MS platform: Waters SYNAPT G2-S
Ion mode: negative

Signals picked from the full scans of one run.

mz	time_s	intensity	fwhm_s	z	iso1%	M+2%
395.137	224	3.9e2	9	-	-	-
226.017	224	3.0e2	8	-	-	-
409.140	225	3.5e3	4	-	-	-
303.992	225	2.3e3	5	-	-	-
879.217	225	1.8e3	4	1	58	-
351.017	225	1.4e3	22	1	20	-
607.131	225	1.2e3	6	1	27	-
668.132	225	9.3e2	4	-	-	-
509.038	225	8.2e2	31	-	-	-
270.007	225	7.5e2	12	-	-	-
493.172	225	7.4e2	5	1	32	-
895.189	225	7.3e2	5	1	56	-
594.292	225	7.2e2	8	-	-	-
191.019	225	6.6e2	12	-	-	-
300.018	225	5.6e2	13	-	-	-
131.050	225	5.4e2	4	-	-	-
464.067	225	5.3e2	5	-	-	-
595.135	225	3.2e2	10	-	-	-
277.001	225	3.1e2	51	-	-	-
346.128	225	2.3e2	14	-	-	-
271.061	226	3.2e3	6	1	12	-
674.151	226	2.7e3	5	-	-	-
187.007	226	2.7e3	31	1	11	-
405.177	226	8.6e2	4	-	-	-
469.075	226	8.0e2	3	-	-	-
344.117	226	6.5e2	11	-	-	-
248.096	226	5.0e2	15	-	-	-
885.228	226	4.9e2	7	1	88	-
204.456	226	4.8e2	5	-	-	-
441.175	226	4.7e2	4	-	-	-
660.184	226	3.7e2	4	-	-	-
147.044	226	2.8e2	10	-	-	-
215.001	226	2.7e2	20	-	-	-
214.108	226	2.4e2	5	-	-	-
383.171	227	3.2e3	5	-	-	-
193.035	227	2.3e3	4	-	-	-
547.145	227	2.0e3	6	1	33	12
307.133	227	1.4e3	7	1	10	-
493.094	227	1.1e3	7	-	-	-
303.137	227	7.7e2	3	-	-	-
364.996	227	7.5e2	15	-	-	-
367.212	227	7.4e2	5	-	-	-
271.118	227	6.1e2	4	-	-	-
227.129	227	4.9e2	12	-	-	-
285.170	227	4.9e2	7	-	-	-
489.103	227	3.8e2	5	-	-	-
227.039	227	3.3e2	13	-	-	-
132.048	227	3.1e2	20	-	-	-
403.159	227	2.4e2	8	-	-	-
865.219	228	3.4e3	4	1	42	14
269.139	228	1.5e3	3	-	-	-
660.151	228	1.4e3	4	-	-	-
887.204	228	1.2e3	4	-	-	-
425.146	228	8.8e2	5	-	-	-
802.301	228	5.6e2	7	-	-	-
103.003	228	3.6e2	19	-	-	-
268.061	228	2.2e2	8	-	-	-
1092.259	228	2.2e2	7	-	-	-
113.024	229	3.6e3	7	-	-	-
873.199	229	3.0e3	4	-	-	-
242.139	229	3.0e3	7	-	-	-
517.044	229	1.5e3	6	-	-	-
447.155	229	7.9e2	5	-	-	-
515.087	229	5.9e2	6	-	-	-
179.034	229	2.6e2	22	-	-	-
485.106	230	3.4e3	5	-	-	-
636.176	230	3.1e3	6	1	46	-
241.086	230	2.2e3	6	-	-	-
501.072	230	1.8e3	5	-	-	-
807.346	230	1.7e3	5	1	33	-
123.045	230	1.5e3	22	-	-	-
455.074	230	7.8e2	5	-	-	-
399.108	230	7.5e2	6	-	-	-
121.029	230	6.3e2	9	-	-	-
625.142	230	5.4e2	15	-	-	-
549.255	230	3.2e2	5	-	-	-
819.307	230	3.2e2	6	-	-	-
321.155	231	3.5e3	5	1	30	-
269.045	231	2.6e3	6	-	-	-
336.148	231	1.5e3	14	-	-	-
243.124	231	9.8e2	5	-	-	-
257.082	231	9.1e2	4	-	-	-
659.162	231	7.0e2	5	-	-	-
450.178	231	4.2e2	7	-	-	-
511.054	231	4.1e2	28	-	-	-
381.177	231	3.7e2	13	-	-	-
135.044	231	3.7e2	9	-	-	-
363.166	231	2.9e2	18	-	-	-
510.042	231	2.5e2	30	-	-	-
256.155	233	3.6e3	6	-	-	-
447.130	233	2.3e3	6	1	32	-
387.203	233	2.2e3	5	-	-	-
245.138	233	1.9e3	7	-	-	-
218.049	233	1.8e3	13	1	14	-
455.096	233	1.7e3	4	-	-	-
801.298	233	1.2e3	5	-	-	-
817.293	233	7.0e2	6	-	-	-
823.280	233	3.8e2	7	-	-	-
648.231	233	3.3e2	8	-	-	-
345.118	233	2.8e2	6	-	-	-
535.110	233	2.6e2	7	-	-	-
239.128	233	2.4e2	6	-	-	-
193.035	234	2.4e3	5	1	12	-
287.150	234	2.3e3	5	-	-	-
401.181	234	2.1e3	7	1	26	-
345.171	234	1.8e3	5	-	-	-
322.127	234	1.1e3	4	-	-	-
187.097	234	9.6e2	6	-	-	-
495.179	234	9.2e2	3	-	-	-
449.145	234	6.5e2	4	-	-	-
197.081	234	5.1e2	3	-	-	-
287.186	234	3.7e2	10	-	-	-
289.165	234	3.2e2	6	-	-	-
201.111	234	3.1e2	6	-	-	-
379.198	234	2.4e2	7	-	-	-
285.182	235	2.4e3	4	-	-	-
403.196	235	8.8e2	8	-	-	-
325.092	235	6.2e2	4	-	-	-
459.087	235	4.3e2	9	-	-	-
469.076	235	4.3e2	4	-	-	-
255.123	235	3.7e2	7	-	-	-
313.164	235	3.1e2	24	-	-	-
571.074	235	2.6e2	5	-	-	-
251.129	236	1.5e3	5	-	-	-
347.135	236	1.4e3	5	-	-	-
191.074	236	1.1e3	4	-	-	-
337.152	236	2.7e2	15	-	-	-
591.172	237	3.1e3	4	1	26	-
282.134	237	2.4e3	4	-	-	-
253.050	237	2.1e3	5	-	-	-
457.114	237	2.0e3	4	1	25	-
199.097	237	1.0e3	4	-	-	-
387.130	237	7.0e2	4	-	-	-
489.142	237	6.1e2	6	-	-	-
493.092	237	5.7e2	4	-	-	-
411.079	237	5.0e2	4	-	-	-
273.135	237	3.5e2	6	-	-	-
374.208	237	2.7e2	18	-	-	-
428.201	237	2.4e2	9	-	-	-
418.209	238	1.8e3	4	1	18	-
347.171	238	1.7e3	5	-	-	-
547.146	238	9.1e2	5	-	-	-
349.187	238	6.7e2	5	-	-	-
315.192	238	6.0e2	4	-	-	-
247.154	238	5.7e2	8	-	-	-
361.150	238	4.7e2	7	-	-	-
345.120	238	3.1e2	12	-	-	-
284.148	238	3.1e2	12	-	-	-
526.234	238	2.6e2	8	-	-	-
314.042	238	2.4e2	4	-	-	-
270.134	239	1.1e3	4	-	-	-
446.204	239	3.4e2	5	-	-	-
431.099	239	2.9e2	10	-	-	-
162.023	239	2.7e2	8	-	-	-
265.143	239	2.6e2	5	-	-	-
527.079	239	2.4e2	4	-	-	-
256.155	240	3.5e3	5	1	19	-
380.175	240	2.0e3	19	1	23	-
215.128	240	1.5e3	4	-	-	-
361.187	240	9.4e2	5	-	-	-
593.190	240	8.2e2	6	-	-	-
266.139	240	7.3e2	7	-	-	-
286.165	240	6.5e2	4	-	-	-
273.171	240	4.2e2	10	-	-	-
285.171	240	2.3e2	11	-	-	-
465.198	241	3.7e3	5	1	17	-
167.071	241	3.0e3	5	-	-	-
461.073	241	2.3e3	7	1	34	13
373.150	241	2.2e3	5	-	-	-
475.088	241	1.4e3	8	1	17	-
287.187	241	1.2e3	6	-	-	-
240.126	241	1.0e3	9	-	-	-
400.198	241	5.4e2	3	-	-	-
316.122	241	4.9e2	10	-	-	-
277.068	241	4.0e2	7	-	-	-
173.082	241	3.7e2	4	-	-	-
299.150	241	2.6e2	21	-	-	-
527.047	241	2.5e2	9	-	-	-
459.222	241	2.2e2	9	-	-	-
447.130	242	2.5e3	7	1	27	-
225.053	242	1.6e3	6	-	-	-
271.050	242	1.2e3	7	-	-	-
419.166	242	9.9e2	5	-	-	-
461.110	242	8.9e2	7	1	27	-
577.156	242	8.5e2	5	-	-	-
255.160	242	7.0e2	8	-	-	-
410.126	242	6.6e2	6	-	-	-
428.136	242	6.6e2	6	-	-	-
319.138	242	5.7e2	6	-	-	-
306.138	242	4.5e2	13	-	-	-
248.004	242	4.4e2	13	-	-	-
444.101	242	4.2e2	7	-	-	-
483.056	242	4.0e2	6	-	-	-
317.197	242	3.3e2	7	-	-	-
285.041	242	3.1e2	15	-	-	-
353.031	242	3.0e2	14	-	-	-
428.112	242	2.7e2	5	-	-	-
141.092	242	2.5e2	6	-	-	-
190.086	242	2.4e2	4	-	-	-
170.082	244	3.6e3	5	-	-	-
